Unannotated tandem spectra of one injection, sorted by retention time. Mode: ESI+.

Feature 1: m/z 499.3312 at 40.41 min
mz,intensity
387.2070,18
443.2697,100
499.3318,16

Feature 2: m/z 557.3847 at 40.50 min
mz,intensity
123.0800,2
239.0821,5
295.1447,5
333.1240,5
371.1720,2
389.1859,34
427.2360,5
445.2484,100
501.3100,19

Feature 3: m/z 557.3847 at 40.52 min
mz,intensity
292.1805,11
445.2373,8
475.3451,4
484.3656,3
499.5187,2
501.3238,100
538.5816,3
539.5078,20
540.4677,27

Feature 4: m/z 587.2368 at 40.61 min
mz,intensity
211.2395,14
250.1448,24
341.1402,3
342.0175,5
531.2828,2
568.3370,4
570.0831,100

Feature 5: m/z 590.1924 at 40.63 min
mz,intensity
125.0468,3
181.0630,5
193.1175,3
240.1471,7
251.2823,4
252.2157,5
271.2981,3
309.3312,4
349.3914,4
431.4263,3
442.3964,5
460.4117,6
464.4657,3
472.6723,3
488.3458,4
490.6809,3
491.5454,5
515.4525,3
516.6307,4
517.5370,5
526.9191,5
529.4602,6
530.4819,19
531.5648,15
532.5648,13
543.6242,7
544.8352,3
545.4966,10
553.6570,5
554.7529,3
555.4524,4
558.5681,3
569.7534,3
571.6952,37
572.6471,49
573.4915,100

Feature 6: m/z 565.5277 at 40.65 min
mz,intensity
151.1846,2
197.2089,2
253.3149,3
267.3182,3
295.1951,3
309.3268,3
337.2130,4
339.2030,3
346.3706,3
352.4110,2
393.3912,3
417.4236,2
421.4040,3
422.3411,4
435.3729,5
447.3877,3
449.3243,2
461.3973,2
477.5846,7
482.4960,2
491.5613,9
504.8255,4
505.4556,18
506.4068,4
507.4165,44
509.3200,20
519.5172,8
520.4566,6
521.5648,4
523.5849,4
529.4711,13
545.1161,3
546.5369,4
547.4910,100
548.5192,21
559.0983,3

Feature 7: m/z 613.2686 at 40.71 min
mz,intensity
211.0819,7
264.2681,26
269.2340,7
308.9977,12
327.3218,39
339.3494,9
340.1733,7
357.1813,9
358.1013,16
363.3498,7
409.3887,9
423.3544,9
435.3866,8
441.3048,9
459.5084,10
466.2111,7
483.1242,10
501.4606,7
511.2022,15
521.3922,8
529.1230,9
531.5847,11
532.4755,11
539.4781,7
550.6440,8
551.9932,10
555.5440,35
556.4132,12
557.3927,84
577.3586,13
578.0112,11
578.6948,12
594.8478,51
595.5480,100
596.3780,53
599.1268,7

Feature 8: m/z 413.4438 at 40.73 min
mz,intensity
109.1367,5
111.0382,6
123.0996,5
149.0952,10
175.2268,5
189.2019,5
191.1232,4
201.1512,4
203.1169,5
217.2304,5
245.2098,22
255.1950,8
259.1920,5
269.2369,4
273.2318,6
283.2275,6
287.1552,16
291.3131,4
301.1154,34
302.0901,6
313.1325,9
324.3304,6
325.2465,6
329.2338,6
338.9746,5
343.3183,4
354.3862,9
355.3439,4
356.7075,5
366.4308,16
367.3622,16
368.3108,11
369.4340,5
377.2921,8
395.3108,100
396.4135,42

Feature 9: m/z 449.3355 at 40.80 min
mz,intensity
111.1239,2
134.8662,2
137.0568,4
149.1903,3
151.1701,6
165.1395,3
179.1942,5
207.0904,2
245.2043,3
263.2028,3
267.2870,2
281.3191,2
290.2845,4
291.2280,3
305.3073,3
307.3067,2
309.2961,3
319.2871,3
333.3421,3
347.4031,4
351.3584,2
365.3536,2
373.4300,3
376.4568,2
389.2975,5
391.4182,11
393.2356,17
403.2846,5
407.4534,5
413.3596,10
421.3997,2
431.4031,100
432.4401,4

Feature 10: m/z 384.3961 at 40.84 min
mz,intensity
97.1005,2
182.1899,2
206.1740,2
227.0629,2
240.2294,3
272.2929,4
298.3069,3
310.3094,33
319.1320,3
323.3297,59
324.3615,8
328.3542,5
342.3700,6
366.3720,100

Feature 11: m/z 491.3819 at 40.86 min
mz,intensity
123.0702,4
137.1243,4
151.1645,3
165.1220,4
275.3087,2
279.2873,3
335.3763,3
361.2807,2
379.1874,4
391.4148,3
393.3543,2
403.4003,2
431.4736,10
433.4016,9
434.3174,3
435.3246,10
445.5055,5
446.3111,3
449.5128,3
455.4796,9
473.4113,100
474.3649,6

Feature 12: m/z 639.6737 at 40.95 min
mz,intensity
181.1110,4
255.2291,5
271.0840,4
284.3321,4
314.3472,56
326.3947,18
353.3600,20
358.2386,4
369.2182,8
403.4626,4
405.3248,4
433.4228,5
434.3749,4
449.3918,4
491.7920,8
509.3707,5
520.3751,4
525.6564,6
527.4401,15
551.6195,10
563.4091,5
565.4789,7
566.4377,4
576.9026,10
579.6268,9
581.4529,16
582.4003,9
583.3746,100
584.4325,22
594.7760,9
596.4176,5
599.9216,4
611.1508,4
621.5444,38
622.5620,26
631.0777,5

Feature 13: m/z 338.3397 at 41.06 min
mz,intensity
97.0729,1
111.0777,2
128.0948,1
135.0475,2
137.1247,1
142.1841,1
149.1195,2
163.1881,1
170.2114,2
177.1382,1
184.2299,3
191.2083,1
198.1841,2
212.1528,3
226.2271,3
240.2258,4
254.1992,4
268.2228,3
282.2610,3
303.2885,25
321.3020,51
321.9484,1
338.3348,100

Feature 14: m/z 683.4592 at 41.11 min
mz,intensity
95.0087,5
109.1013,12
135.1767,6
146.9819,15
249.2349,5
255.2304,10
280.9730,6
283.2648,9
302.2319,6
314.3406,31
348.8958,6
370.4022,38
405.8650,7
411.7575,5
461.3336,6
462.5110,6
465.4946,6
500.4425,100
510.6187,6
559.4854,14
571.4973,6
624.4344,55
655.8973,7

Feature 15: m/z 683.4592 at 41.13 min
mz,intensity
309.2764,5
370.3646,11
419.4766,2
429.1813,7
477.3366,2
494.5641,2
571.5808,5
573.2333,2
620.5889,3
623.9221,9
624.6309,51
625.6147,3
627.5310,2
637.4691,2
638.5225,6
666.1848,100
666.9299,4
675.0724,3

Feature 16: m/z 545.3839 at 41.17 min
mz,intensity
165.1250,3
177.2076,3
199.1410,2
233.1761,3
275.2858,2
283.1064,3
307.2597,6
310.1871,2
339.1844,3
347.3735,2
355.1605,3
403.1246,7
415.3659,4
419.2857,2
423.4640,3
433.0788,8
441.3433,2
457.2741,4
459.4055,12
461.4327,2
471.2947,13
485.4776,7
487.4418,8
489.2309,100
499.4745,11
500.4292,35
501.4218,3
502.3746,11
509.5997,4
510.3858,2
515.5612,3
526.6303,3
527.4495,74
528.3179,16

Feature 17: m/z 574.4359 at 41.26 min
mz,intensity
123.1414,8
189.1426,6
221.2727,6
289.0833,6
308.3457,21
317.1508,6
359.3230,7
393.0938,7
415.4637,12
420.4939,20
422.2409,7
461.3106,21
462.4723,40
463.4196,7
469.4963,7
486.4413,6
487.5255,43
493.5867,6
497.6560,11
500.4465,9
511.5490,13
514.5280,14
516.4897,16
517.6511,15
518.4535,65
519.3246,17
528.7186,15
529.4550,22
537.5939,13
538.5224,9
539.5029,19
555.6073,32
556.5334,100
557.4775,65
558.6569,10
563.0762,12

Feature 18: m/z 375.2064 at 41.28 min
mz,intensity
109.1506,3
123.1096,3
165.1171,3
189.1363,3
207.0733,2
231.1991,3
263.1355,2
293.2585,4
302.1176,2
319.1358,100
320.1050,10
357.2356,13
358.2674,3

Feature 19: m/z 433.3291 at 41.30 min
mz,intensity
85.1112,45
99.1141,19
127.1022,73
141.1325,82
149.0268,9
166.9643,2
275.1031,87
289.0695,100
293.1646,21
307.1492,22
377.3157,2
415.4686,4

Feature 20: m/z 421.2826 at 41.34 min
mz,intensity
95.1154,5
109.0438,6
123.0524,10
125.1193,5
136.0213,8
137.0868,12
149.0605,4
155.0739,4
165.1859,6
193.1892,6
203.1682,4
207.2115,3
267.3120,3
277.2642,6
293.1920,4
295.3087,7
307.3299,3
308.2031,13
309.1594,41
310.2327,5
321.3196,6
322.2007,7
333.2501,5
337.3782,3
347.1223,5
350.1972,40
351.2037,21
361.3969,4
363.3462,7
365.2227,6
376.2062,58
385.4555,10
393.4388,4
402.7910,6
403.4179,100
404.4512,15

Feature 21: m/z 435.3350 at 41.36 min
mz,intensity
109.0977,12
123.1089,11
127.1129,24
128.1022,19
139.0683,5
141.1135,26
142.1485,18
191.2022,4
193.2464,8
207.2121,5
249.2064,4
275.2560,15
276.2163,20
277.1501,29
289.2491,15
290.2542,21
291.2076,29
293.2867,5
294.2296,6
295.2864,12
308.3358,5
309.3163,8
321.2579,4
323.2581,6
337.3322,5
343.2170,3
361.3452,6
375.3373,4
376.1986,3
377.4533,73
379.4014,8
389.3163,6
399.4409,13
416.6898,6
417.4583,100
418.4299,6

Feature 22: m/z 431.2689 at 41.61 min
mz,intensity
118.1223,7
314.3410,8
319.1450,12
375.2071,100
431.2706,21

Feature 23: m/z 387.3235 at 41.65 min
mz,intensity
135.1671,2
149.1661,3
173.0775,11
187.1459,2
201.1516,100
203.1840,2
217.1945,6
219.1058,10
233.1866,2
243.1806,11
261.1771,2
331.2318,5
369.4382,9

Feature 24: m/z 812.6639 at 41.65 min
mz,intensity
184.0729,5
319.1449,16
326.3409,66
375.2070,100
431.2694,29
487.3318,3

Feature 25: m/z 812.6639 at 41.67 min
mz,intensity
326.3750,43
375.1833,2
431.2723,12
487.3298,100
488.0449,2
627.6017,17

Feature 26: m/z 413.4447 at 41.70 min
mz,intensity
99.1116,5
106.0492,8
109.8878,6
133.9684,6
158.8212,6
171.0050,9
189.0164,26
245.1472,8
257.0115,6
284.0649,6
301.1399,100
302.1411,16
307.2722,6
353.3443,8
367.3377,10
373.0477,6
395.4030,14

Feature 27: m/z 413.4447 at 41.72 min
mz,intensity
128.8997,3
149.1240,3
163.1279,4
175.1149,7
217.1614,4
231.2301,7
245.2332,11
255.2841,6
269.2646,9
273.3151,4
282.6896,3
283.3031,13
287.3082,17
297.3357,4
299.1985,4
300.3751,3
301.2289,31
302.2595,6
311.1718,4
313.3629,9
315.3082,3
325.3127,6
329.3443,5
339.3745,4
343.4124,3
353.3647,21
354.3318,6
355.7307,4
357.2840,25
368.4301,9
371.3093,8
377.3557,4
383.2413,4
395.3764,100
397.4249,8
404.1960,4

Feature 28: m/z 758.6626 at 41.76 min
mz,intensity
184.0458,33
208.0789,20
280.9584,30
282.1388,19
299.0449,20
326.3459,10
419.3832,10
429.1751,19
430.2242,12
503.0485,43
551.7832,10
569.6664,10
573.5334,73
576.5484,10
585.4349,9
601.7227,17
617.7006,57
629.5980,11
641.8458,13
644.8068,10
646.5949,33
647.7061,72
657.3581,19
660.6348,22
661.8195,25
670.5662,12
671.6648,15
699.6434,46
700.7277,37
713.7983,15
716.5592,13
722.8109,14
723.6855,14
740.7861,100
741.7678,71
747.6732,10

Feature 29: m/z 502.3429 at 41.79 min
mz,intensity
251.1970,3
334.1556,13
363.3219,21
390.2178,100
446.2805,28
502.3429,3

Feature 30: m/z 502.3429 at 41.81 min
mz,intensity
363.3438,19
390.3181,12
446.3094,100
484.4303,2
485.3180,4

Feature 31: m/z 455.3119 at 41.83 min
mz,intensity
155.1371,16
183.2128,10
189.1587,7
211.1599,8
217.1664,26
245.2263,19
267.3238,16
268.9873,9
287.2239,14
315.3210,14
325.4048,14
329.0967,36
341.2549,7
367.4554,10
371.3872,7
385.4025,14
397.3887,10
399.1746,100
400.2568,14
410.5001,10
413.4044,51
419.4736,21
423.4868,9
427.4296,8
436.8188,28
437.4821,96
438.4168,39

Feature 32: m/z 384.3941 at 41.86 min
mz,intensity
120.0991,2
170.1494,3
172.8911,3
299.1631,6
310.3101,37
323.3303,32
324.3611,19
360.8328,3
366.3718,100

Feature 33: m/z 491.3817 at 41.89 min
mz,intensity
109.0829,2
123.0912,7
125.1069,2
137.1406,3
151.1698,3
193.2374,3
263.2310,2
295.2279,2
365.3273,3
379.2982,3
391.4118,4
417.3387,3
431.4143,10
433.4687,18
434.4449,4
435.3580,8
445.4165,5
446.3873,9
447.4220,2
455.5515,6
463.4543,4
473.4591,100
474.4697,5

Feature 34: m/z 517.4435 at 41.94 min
mz,intensity
363.3372,15
405.3125,100
406.0026,3
445.3505,5
502.4197,12

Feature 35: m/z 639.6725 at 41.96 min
mz,intensity
223.1841,4
302.2104,4
314.3101,37
320.2391,5
326.3548,13
327.1868,8
339.2145,11
353.3570,16
461.5402,7
499.2339,5
515.5075,4
518.5181,6
527.2476,14
539.4694,5
551.3721,6
552.2751,5
557.5695,5
558.6162,7
565.3947,9
566.8583,6
576.6014,9
579.4133,12
581.4208,57
582.6426,18
583.3538,100
584.2356,28
586.5872,4
591.5288,4
593.9919,9
595.5278,5
603.7099,4
604.6761,6
605.6361,4
621.4816,52
622.5718,33
630.9734,5

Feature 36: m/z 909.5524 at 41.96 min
mz,intensity
95.0850,2
171.1377,3
199.1689,6
203.0522,3
227.2001,50
228.2035,13
255.2314,47
256.2346,16
265.0076,4
283.0182,100
283.2635,3
341.3040,8
627.5325,11
649.5147,15
667.5251,2

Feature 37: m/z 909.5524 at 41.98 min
mz,intensity
227.1643,17
228.2645,3
255.1992,22
256.2253,5
283.0281,18
627.5624,8
649.5657,100
667.5907,3
879.3781,3
891.7352,4
892.7906,4

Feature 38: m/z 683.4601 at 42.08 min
mz,intensity
265.3243,3
283.0078,2
291.2434,3
309.9437,2
311.2654,2
370.3971,30
491.5911,4
493.5548,2
502.6132,7
503.6511,11
505.5849,4
520.6354,3
521.5419,2
527.5789,2
549.6861,2
558.7538,4
559.6434,2
571.5167,8
581.6020,3
585.7086,4
595.2059,2
602.7158,2
620.6350,2
624.5745,2
625.6917,8
627.5904,4
637.9896,3
638.6279,6
665.0038,3
666.1758,100

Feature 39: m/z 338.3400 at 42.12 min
mz,intensity
109.0543,4
111.1504,4
114.1219,3
125.1446,2
142.0624,2
156.1652,2
163.1672,2
181.1348,2
184.1340,4
198.1957,5
205.2582,2
226.2691,6
233.2449,2
240.2300,11
254.2495,11
268.2947,8
282.2329,7
303.3112,54
320.2464,8
321.2970,100

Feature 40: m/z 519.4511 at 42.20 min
mz,intensity
363.4040,4
364.3560,10
365.4298,9
405.3847,11
406.3711,64
407.3608,100
408.4258,2
447.4196,6
463.3270,4
483.4924,3
503.5447,3
504.5677,17

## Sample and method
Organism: Homo sapiens
Instrument: LTQ Orbitrap Velos
Study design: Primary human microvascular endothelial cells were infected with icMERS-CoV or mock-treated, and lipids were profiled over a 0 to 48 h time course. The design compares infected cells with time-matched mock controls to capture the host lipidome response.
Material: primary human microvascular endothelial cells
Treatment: mock infection
Extract: MPLEx chloroform phase (lipids)
Time: 36 h
Method: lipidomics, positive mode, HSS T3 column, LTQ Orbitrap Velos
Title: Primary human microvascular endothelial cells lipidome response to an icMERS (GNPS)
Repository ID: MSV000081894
